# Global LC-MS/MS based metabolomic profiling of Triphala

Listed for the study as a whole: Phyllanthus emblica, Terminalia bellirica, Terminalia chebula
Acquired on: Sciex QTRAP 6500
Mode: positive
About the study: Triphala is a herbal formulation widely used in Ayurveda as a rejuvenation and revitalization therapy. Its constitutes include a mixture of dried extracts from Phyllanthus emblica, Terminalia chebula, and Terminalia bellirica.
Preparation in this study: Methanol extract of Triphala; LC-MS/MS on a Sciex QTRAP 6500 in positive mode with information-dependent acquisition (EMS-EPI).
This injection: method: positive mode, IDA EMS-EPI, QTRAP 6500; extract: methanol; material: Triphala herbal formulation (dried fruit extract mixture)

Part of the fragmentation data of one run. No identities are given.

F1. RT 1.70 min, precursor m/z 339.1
338.9[1000]; 320.9[860]; 292.9[848]; 203.1[610]; 246.9[523]; 218.9[491]; 274.9[448]; 191.0[383]; 165.0[229]; 137.0[209]

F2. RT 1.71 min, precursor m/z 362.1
153.0[1000]; 344.9[235]; 361.9[134]; 125.0[64]

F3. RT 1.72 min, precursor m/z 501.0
482.9[1000]; 203.0[618]; 500.9[539]; 320.9[438]; 338.9[430]; 219.0[408]; 246.9[323]; 292.9[297]; 221.0[295]; 274.9[248]

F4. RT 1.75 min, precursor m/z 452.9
452.9[1000]; 260.9[246]; 153.0[162]; 108.9[119]; 233.0[102]; 187.0[82]; 434.9[78]; 80.8[68]; 131.0[65]; 159.0[43]

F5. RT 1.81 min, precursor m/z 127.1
109.0[1000]; 127.0[897]; 80.9[345]; 98.8[104]; 72.8[47]; 90.7[24]

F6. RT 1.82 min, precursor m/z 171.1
127.0[1000]; 153.0[921]; 171.0[822]; 109.0[579]; 107.0[520]; 125.0[434]; 80.9[294]; 78.9[63]; 143.0[42]; 114.8[40]

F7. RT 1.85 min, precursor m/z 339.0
338.9[1000]; 320.9[769]; 292.9[621]; 219.0[557]; 274.9[532]; 247.0[463]; 203.0[356]; 191.0[288]; 137.0[209]; 146.9[209]

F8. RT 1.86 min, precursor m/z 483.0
482.9[1000]; 320.9[225]; 220.9[216]; 203.0[152]; 464.9[143]; 175.0[91]; 147.0[74]; 249.0[63]; 192.9[57]; 219.0[57]

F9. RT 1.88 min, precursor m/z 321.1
320.9[1000]; 302.9[436]; 147.0[287]; 292.8[242]; 203.0[235]; 274.9[226]; 191.1[197]; 175.0[194]; 247.0[190]; 219.0[168]

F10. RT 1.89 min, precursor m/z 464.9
464.9[1000]; 446.8[282]; 302.9[277]; 276.9[159]; 203.1[137]; 230.9[124]; 175.0[121]; 220.9[107]; 109.0[98]; 247.0[87]

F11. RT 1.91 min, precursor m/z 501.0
482.9[1000]; 500.9[920]; 338.9[542]; 320.9[442]; 246.9[420]; 356.9[418]; 203.0[407]; 464.9[393]; 219.0[278]; 274.9[202]

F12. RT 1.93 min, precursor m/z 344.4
325.9[1000]; 308.0[166]; 344.0[145]; 148.1[101]; 119.0[98]; 107.0[57]; 280.1[53]; 160.1[51]; 136.0[50]; 147.1[49]

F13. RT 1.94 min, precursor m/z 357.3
338.9[1000]; 219.0[460]; 320.9[423]; 203.0[353]; 247.0[332]; 292.8[332]; 191.0[277]; 274.9[253]; 193.0[231]; 163.1[177]

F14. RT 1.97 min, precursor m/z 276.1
276.0[1000]; 258.1[254]; 230.1[162]; 248.1[100]; 132.0[53]; 212.1[29]; 86.0[27]; 128.0[22]; 144.1[20]; 116.0[19]

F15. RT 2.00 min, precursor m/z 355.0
354.9[1000]; 72.9[125]; 250.9[109]; 266.9[105]; 222.9[37]; 178.9[35]; 207.0[18]; 268.8[17]; 187.1[15]; 152.4[11]

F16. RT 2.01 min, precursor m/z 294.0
276.0[1000]; 258.1[219]; 294.0[211]; 248.1[149]; 230.1[103]; 144.2[43]; 69.0[33]; 212.0[25]; 85.9[25]; 116.1[24]

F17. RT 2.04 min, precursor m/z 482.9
302.9[1000]; 482.9[779]; 276.9[667]; 231.0[187]; 464.8[170]; 320.9[161]; 221.0[109]; 258.9[94]; 246.9[70]; 203.0[66]

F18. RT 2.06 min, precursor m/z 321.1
320.9[1000]; 302.9[621]; 257.0[173]; 274.9[154]; 276.9[129]; 284.9[96]; 247.0[76]; 231.0[75]; 201.0[62]; 259.0[59]

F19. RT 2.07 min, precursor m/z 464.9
464.9[1000]; 302.9[551]; 276.9[415]; 259.0[106]; 446.9[77]; 274.8[43]; 228.9[42]; 230.8[42]; 256.9[38]; 203.0[32]

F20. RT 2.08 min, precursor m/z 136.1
136.0[1000]; 90.9[482]; 119.0[207]; 76.9[93]; 106.9[88]; 64.9[73]; 107.8[43]; 93.0[37]; 118.1[37]; 109.0[25]

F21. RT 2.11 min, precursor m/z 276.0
276.0[1000]; 258.1[361]; 230.1[179]; 248.0[67]; 132.1[58]; 210.1[32]; 87.9[31]; 112.0[26]; 212.2[24]; 144.1[22]

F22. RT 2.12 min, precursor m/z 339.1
338.9[1000]; 247.0[856]; 320.9[801]; 219.0[781]; 274.9[647]; 292.9[637]; 203.0[445]; 302.8[421]; 191.0[281]; 221.1[240]

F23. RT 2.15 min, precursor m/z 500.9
482.8[1000]; 500.9[824]; 464.9[440]; 320.9[405]; 219.0[316]; 203.0[312]; 338.9[284]; 220.9[232]; 247.0[228]; 446.9[159]

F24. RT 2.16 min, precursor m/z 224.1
224.1[1000]; 76.9[122]; 90.9[107]; 208.1[30]; 165.0[27]; 93.0[26]; 64.8[18]; 166.0[18]; 178.1[15]; 78.9[13]

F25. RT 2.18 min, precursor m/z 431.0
430.9[1000]; 412.9[527]; 338.9[381]; 203.0[233]; 247.0[212]; 320.9[192]; 219.0[171]; 274.9[116]; 292.9[108]; 191.1[91]

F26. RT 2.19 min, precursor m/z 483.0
482.9[1000]; 464.9[232]; 320.8[214]; 203.0[160]; 219.0[139]; 338.9[138]; 247.0[128]; 221.0[121]; 446.9[63]; 274.9[59]

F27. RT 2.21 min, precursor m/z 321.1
320.8[1000]; 247.0[379]; 203.0[285]; 147.0[246]; 292.9[230]; 163.0[193]; 275.0[186]; 302.9[158]; 221.0[156]; 191.0[150]

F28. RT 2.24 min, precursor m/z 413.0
412.9[1000]; 394.9[339]; 218.9[199]; 203.0[124]; 165.0[106]; 190.9[104]; 246.9[83]; 338.8[59]; 121.0[56]; 137.0[48]

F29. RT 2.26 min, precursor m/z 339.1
338.9[1000]; 292.9[744]; 320.9[674]; 203.0[617]; 219.0[542]; 274.9[475]; 247.0[416]; 165.1[256]; 191.1[153]; 193.0[144]

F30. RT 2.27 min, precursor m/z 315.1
153.0[1000]; 314.9[658]; 125.0[141]; 171.0[120]; 127.0[84]; 78.8[58]; 106.9[44]; 109.0[36]; 153.8[26]; 145.0[24]
